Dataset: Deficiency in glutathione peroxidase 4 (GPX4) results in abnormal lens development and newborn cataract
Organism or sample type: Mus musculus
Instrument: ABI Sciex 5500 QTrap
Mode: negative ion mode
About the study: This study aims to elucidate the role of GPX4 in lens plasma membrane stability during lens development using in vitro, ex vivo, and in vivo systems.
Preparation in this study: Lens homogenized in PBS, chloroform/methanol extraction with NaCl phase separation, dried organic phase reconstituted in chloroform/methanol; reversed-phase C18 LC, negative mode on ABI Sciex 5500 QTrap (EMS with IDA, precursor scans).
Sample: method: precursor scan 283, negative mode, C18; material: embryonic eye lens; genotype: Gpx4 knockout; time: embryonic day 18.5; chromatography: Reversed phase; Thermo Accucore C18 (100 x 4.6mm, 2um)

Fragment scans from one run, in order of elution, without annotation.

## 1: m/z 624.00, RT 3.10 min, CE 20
124.95 (I=29)
305.04 (I=28)
305.96 (I=21)
306.94 (I=49)
326.94 (I=37)
327.95 (I=24)
347.01 (I=28)
366.95 (I=35)
387.94 (I=27)
419.99 (I=29)
439.84 (I=68)
475.99 (I=27)
503.89 (I=42)
523.85 (I=37)
543.86 (I=38)
603.97 (I=36)
605.91 (I=37)
624.03 (I=100)

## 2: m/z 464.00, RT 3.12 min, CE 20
172.12 (I=9)
187.00 (I=100)
206.96 (I=58)
223.10 (I=11)
229.01 (I=9)
231.04 (I=16)
273.01 (I=8)
291.02 (I=10)
300.00 (I=8)
315.99 (I=9)
320.15 (I=15)
339.96 (I=9)
374.01 (I=10)
377.81 (I=14)
380.00 (I=50)
443.95 (I=17)
463.92 (I=28)
464.22 (I=47)

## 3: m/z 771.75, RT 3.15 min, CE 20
297.35 (I=49)
330.89 (I=26)
368.15 (I=39)
379.95 (I=44)
380.94 (I=31)
388.05 (I=49)
395.01 (I=74)
428.86 (I=33)
434.99 (I=26)
454.91 (I=33)
481.94 (I=30)
503.89 (I=48)
530.89 (I=30)
546.12 (I=39)
587.92 (I=30)
731.90 (I=61)
751.96 (I=46)
771.94 (I=100)

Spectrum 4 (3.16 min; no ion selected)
480.29 (I=4)
489.23 (I=100)

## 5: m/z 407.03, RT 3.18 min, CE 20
195.03 (I=7)
215.00 (I=4)
262.99 (I=5)
274.87 (I=48)
292.91 (I=69)
304.98 (I=6)
306.95 (I=14)
310.90 (I=58)
318.99 (I=6)
326.99 (I=17)
339.08 (I=7)
341.10 (I=6)
347.00 (I=24)
366.95 (I=32)
370.89 (I=15)
386.94 (I=17)
388.82 (I=29)
406.90 (I=100)

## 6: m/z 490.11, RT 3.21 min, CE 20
171.00 (I=8)
172.12 (I=7)
283.11 (I=100)
284.12 (I=78)
326.00 (I=6)
341.98 (I=8)
344.04 (I=8)
346.12 (I=6)
358.19 (I=6)
365.95 (I=8)
369.99 (I=8)
390.02 (I=6)
409.98 (I=7)
429.99 (I=11)
449.95 (I=8)
469.93 (I=6)
489.90 (I=16)
490.20 (I=54)

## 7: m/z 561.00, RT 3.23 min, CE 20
305.07 (I=23)
310.91 (I=16)
336.93 (I=20)
349.06 (I=16)
356.92 (I=38)
376.97 (I=47)
393.00 (I=15)
396.93 (I=42)
416.91 (I=33)
436.95 (I=22)
460.94 (I=21)
472.98 (I=21)
480.98 (I=22)
495.06 (I=16)
500.94 (I=15)
520.98 (I=22)
540.92 (I=35)
560.95 (I=100)

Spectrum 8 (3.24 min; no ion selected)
407.71 (I=5)
426.05 (I=65)
455.69 (I=23)
489.04 (I=100)

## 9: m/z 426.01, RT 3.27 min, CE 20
148.99 (I=8)
169.01 (I=20)
171.19 (I=10)
172.15 (I=14)
189.00 (I=19)
211.01 (I=8)
253.01 (I=7)
302.02 (I=17)
303.98 (I=8)
322.04 (I=8)
326.00 (I=9)
346.04 (I=11)
353.86 (I=14)
361.98 (I=8)
385.95 (I=16)
405.95 (I=22)
407.90 (I=8)
426.00 (I=100)

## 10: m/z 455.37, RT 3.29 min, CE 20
197.04 (I=17)
291.04 (I=38)
305.01 (I=28)
311.00 (I=95)
317.14 (I=20)
328.97 (I=18)
330.99 (I=87)
335.00 (I=41)
351.05 (I=36)
354.97 (I=81)
371.00 (I=18)
375.01 (I=44)
386.96 (I=16)
391.00 (I=23)
394.95 (I=100)
414.91 (I=54)
434.94 (I=67)
436.89 (I=17)

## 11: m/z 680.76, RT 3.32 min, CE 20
320.97 (I=13)
365.00 (I=15)
412.95 (I=17)
416.91 (I=15)
456.99 (I=16)
476.95 (I=53)
488.94 (I=16)
496.91 (I=27)
516.98 (I=20)
534.90 (I=15)
556.89 (I=24)
560.99 (I=25)
576.93 (I=25)
620.91 (I=19)
640.85 (I=20)
660.93 (I=31)
662.87 (I=21)
680.89 (I=100)

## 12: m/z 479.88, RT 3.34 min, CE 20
153.00 (I=5)
196.03 (I=8)
255.23 (I=52)
265.13 (I=7)
283.27 (I=100)
283.72 (I=11)
316.01 (I=10)
331.96 (I=6)
355.99 (I=13)
375.96 (I=12)
379.99 (I=9)
399.98 (I=6)
402.03 (I=5)
419.96 (I=11)
443.70 (I=8)
459.96 (I=11)
480.00 (I=39)
480.20 (I=28)

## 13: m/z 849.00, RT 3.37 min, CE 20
354.86 (I=36)
359.11 (I=33)
373.94 (I=33)
395.15 (I=39)
406.96 (I=38)
448.84 (I=33)
466.98 (I=64)
496.91 (I=39)
498.91 (I=48)
534.90 (I=45)
684.91 (I=65)
690.95 (I=35)
728.92 (I=51)
748.80 (I=55)
784.87 (I=41)
788.86 (I=52)
810.80 (I=48)
848.88 (I=100)

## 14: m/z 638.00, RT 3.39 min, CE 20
298.99 (I=46)
300.99 (I=47)
317.04 (I=23)
321.00 (I=55)
341.01 (I=39)
364.96 (I=26)
429.94 (I=48)
434.00 (I=22)
448.90 (I=24)
453.97 (I=28)
473.98 (I=36)
493.95 (I=39)
537.98 (I=26)
557.92 (I=36)
597.90 (I=35)
617.91 (I=76)
637.95 (I=100)
638.24 (I=25)

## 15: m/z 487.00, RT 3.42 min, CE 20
302.94 (I=19)
313.19 (I=67)
322.98 (I=75)
338.95 (I=21)
343.01 (I=72)
359.05 (I=16)
362.94 (I=43)
366.92 (I=20)
372.94 (I=23)
379.05 (I=19)
382.94 (I=27)
386.94 (I=41)
398.90 (I=16)
406.91 (I=24)
438.93 (I=18)
446.97 (I=25)
466.89 (I=45)
486.92 (I=100)

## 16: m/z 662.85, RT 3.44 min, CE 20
299.04 (I=23)
366.95 (I=21)
371.01 (I=20)
394.96 (I=19)
410.95 (I=25)
428.90 (I=30)
438.94 (I=36)
458.91 (I=26)
478.93 (I=42)
498.93 (I=38)
518.94 (I=28)
538.91 (I=20)
562.97 (I=21)
582.88 (I=23)
602.82 (I=22)
622.92 (I=37)
642.89 (I=22)
662.87 (I=100)

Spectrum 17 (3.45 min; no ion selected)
489.27 (I=100)
571.00 (I=51)

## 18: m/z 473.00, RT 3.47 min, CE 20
267.13 (I=13)
301.00 (I=5)
309.00 (I=9)
316.93 (I=5)
321.05 (I=5)
328.99 (I=28)
333.05 (I=4)
344.97 (I=4)
347.10 (I=6)
348.98 (I=14)
372.95 (I=10)
392.96 (I=12)
412.93 (I=11)
432.95 (I=7)
452.93 (I=16)
454.77 (I=5)
472.93 (I=41)
473.21 (I=100)

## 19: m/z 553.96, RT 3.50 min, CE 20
257.00 (I=16)
301.99 (I=13)
308.02 (I=12)
317.08 (I=15)
321.99 (I=18)
339.01 (I=14)
342.02 (I=19)
369.93 (I=13)
381.98 (I=20)
389.90 (I=24)
403.91 (I=12)
405.98 (I=12)
414.00 (I=17)
469.92 (I=14)
473.88 (I=12)
493.93 (I=18)
533.99 (I=27)
553.92 (I=100)

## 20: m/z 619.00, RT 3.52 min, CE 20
340.96 (I=22)
370.95 (I=23)
376.98 (I=20)
390.95 (I=30)
414.95 (I=31)
434.91 (I=46)
438.90 (I=27)
454.97 (I=47)
460.85 (I=20)
474.93 (I=25)
476.96 (I=19)
478.89 (I=21)
494.91 (I=20)
498.94 (I=24)
559.04 (I=39)
578.90 (I=64)
598.93 (I=20)
618.93 (I=100)

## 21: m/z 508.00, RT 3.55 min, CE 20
183.11 (I=11)
204.96 (I=13)
231.01 (I=27)
356.02 (I=12)
360.03 (I=10)
364.05 (I=18)
375.88 (I=13)
383.91 (I=8)
399.96 (I=11)
407.99 (I=9)
427.93 (I=14)
443.77 (I=7)
447.94 (I=7)
467.92 (I=23)
487.97 (I=11)
489.90 (I=16)
507.96 (I=100)
508.39 (I=13)

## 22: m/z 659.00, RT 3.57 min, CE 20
308.95 (I=30)
354.96 (I=39)
403.01 (I=31)
410.92 (I=50)
434.92 (I=32)
450.91 (I=38)
454.95 (I=70)
474.91 (I=59)
490.85 (I=29)
496.98 (I=28)
514.93 (I=30)
538.92 (I=28)
558.90 (I=42)
578.92 (I=44)
598.86 (I=45)
618.91 (I=38)
638.98 (I=63)
658.90 (I=100)

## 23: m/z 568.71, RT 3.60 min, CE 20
341.10 (I=17)
364.99 (I=64)
376.95 (I=21)
378.89 (I=17)
380.98 (I=23)
384.93 (I=60)
403.01 (I=22)
404.91 (I=29)
410.96 (I=16)
424.86 (I=23)
444.93 (I=35)
488.94 (I=38)
508.95 (I=25)
528.94 (I=25)
548.89 (I=45)
550.91 (I=21)
568.56 (I=17)
568.89 (I=100)

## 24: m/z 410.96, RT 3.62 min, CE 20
113.06 (I=5)
146.98 (I=7)
247.02 (I=5)
278.98 (I=5)
302.97 (I=7)
305.09 (I=8)
307.03 (I=14)
310.96 (I=12)
322.99 (I=11)
325.06 (I=5)
326.99 (I=10)
331.02 (I=25)
347.01 (I=7)
350.96 (I=27)
370.97 (I=33)
390.94 (I=38)
392.91 (I=9)
410.94 (I=100)

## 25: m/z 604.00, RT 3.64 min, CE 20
258.91 (I=14)
300.10 (I=20)
326.98 (I=24)
338.03 (I=13)
346.97 (I=9)
350.00 (I=13)
352.06 (I=11)
373.90 (I=11)
375.88 (I=9)
398.01 (I=20)
399.90 (I=10)
420.06 (I=21)
439.91 (I=12)
497.89 (I=20)
544.36 (I=18)
563.99 (I=30)
583.89 (I=33)
603.98 (I=100)

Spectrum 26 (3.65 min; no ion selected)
430.75 (I=54)
480.88 (I=64)
489.11 (I=100)
496.40 (I=21)
662.50 (I=7)

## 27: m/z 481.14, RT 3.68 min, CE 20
284.22 (I=31)
312.99 (I=21)
317.01 (I=35)
332.98 (I=24)
337.01 (I=40)
338.99 (I=14)
340.96 (I=18)
344.99 (I=18)
351.12 (I=25)
356.98 (I=33)
381.01 (I=30)
400.99 (I=23)
412.86 (I=27)
420.94 (I=29)
440.93 (I=41)
460.93 (I=32)
480.91 (I=100)
481.25 (I=19)

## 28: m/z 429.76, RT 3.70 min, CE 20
153.03 (I=16)
173.02 (I=17)
193.04 (I=18)
193.23 (I=9)
213.00 (I=8)
257.02 (I=15)
286.00 (I=9)
302.17 (I=15)
306.07 (I=13)
330.00 (I=26)
345.95 (I=11)
350.04 (I=10)
370.00 (I=20)
386.01 (I=10)
390.04 (I=8)
409.94 (I=28)
411.95 (I=8)
429.95 (I=100)

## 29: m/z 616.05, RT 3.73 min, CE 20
248.95 (I=27)
319.06 (I=26)
361.93 (I=28)
382.94 (I=33)
390.03 (I=20)
391.94 (I=21)
407.86 (I=26)
413.93 (I=33)
431.96 (I=25)
447.92 (I=22)
467.05 (I=19)
471.92 (I=26)
487.88 (I=23)
489.99 (I=25)
575.91 (I=58)
595.89 (I=61)
615.92 (I=100)
616.35 (I=21)

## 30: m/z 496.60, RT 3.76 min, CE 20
299.03 (I=19)
305.04 (I=13)
306.97 (I=17)
312.99 (I=39)
333.02 (I=33)
350.97 (I=12)
353.00 (I=33)
368.96 (I=15)
372.95 (I=22)
392.95 (I=15)
396.98 (I=26)
410.99 (I=12)
412.97 (I=16)
416.93 (I=21)
436.90 (I=33)
456.95 (I=19)
476.90 (I=30)
496.92 (I=100)
